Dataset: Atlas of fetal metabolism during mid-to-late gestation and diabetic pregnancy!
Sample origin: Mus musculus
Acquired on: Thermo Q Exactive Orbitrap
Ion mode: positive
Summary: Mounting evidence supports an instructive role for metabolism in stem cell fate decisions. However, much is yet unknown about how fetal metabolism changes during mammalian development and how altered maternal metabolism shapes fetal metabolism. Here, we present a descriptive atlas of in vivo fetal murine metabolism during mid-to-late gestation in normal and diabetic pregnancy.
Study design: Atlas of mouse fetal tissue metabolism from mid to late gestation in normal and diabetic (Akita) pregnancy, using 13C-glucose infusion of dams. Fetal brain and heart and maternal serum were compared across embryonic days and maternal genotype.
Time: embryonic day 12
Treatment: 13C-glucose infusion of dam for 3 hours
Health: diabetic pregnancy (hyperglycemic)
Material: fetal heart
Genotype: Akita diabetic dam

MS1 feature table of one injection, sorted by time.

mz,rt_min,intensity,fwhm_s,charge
85.0281,4.78,1.2e5,19,-
164.0914,4.78,1.2e5,31,-
132.1415,4.78,1.2e5,41,-
286.0960,4.78,9.5e4,19,-
217.1177,4.78,9.5e4,38,-
186.1598,4.78,9.2e4,25,-
209.0682,4.78,8.6e4,73,-
204.1383,4.78,7.7e4,32,-
132.0951,4.78,7.2e4,42,-
321.2010,4.78,4.4e4,13,-
491.2518,4.78,4.3e4,25,-
176.1390,4.78,4.2e4,28,-
320.1804,4.78,3.1e4,22,-
211.0682,4.78,2.8e4,28,-
84.0813,4.78,2.3e4,16,-
133.0792,4.78,2.2e4,118,-
250.0502,4.84,2.6e5,153,-
104.0530,4.84,2.2e5,25,-
189.0866,4.84,2.0e5,34,-
616.1749,4.84,2.0e5,121,-
414.1291,4.84,1.5e5,28,1
445.1635,4.84,1.4e5,73,-
676.2071,4.84,1.3e5,34,1
186.1121,4.84,1.3e5,38,-
291.0691,4.84,9.1e4,19,-
140.0339,4.84,8.7e4,31,-
248.1894,4.84,6.4e4,31,-
344.1920,4.84,5.0e4,51,-
307.0429,4.84,3.7e4,16,-
400.1815,4.84,2.8e4,16,-
236.1121,4.84,2.6e4,25,-
342.2011,4.84,2.6e4,79,-
248.1120,4.84,2.6e4,34,-
625.2163,4.84,2.1e4,25,-
430.1035,4.84,2.1e4,25,-
172.0601,4.84,2.0e4,31,-
194.0976,4.84,2.0e4,61,-
118.0531,4.89,2.5e5,25,-
118.1214,4.89,1.9e5,22,-
227.0785,4.89,1.7e5,12,-
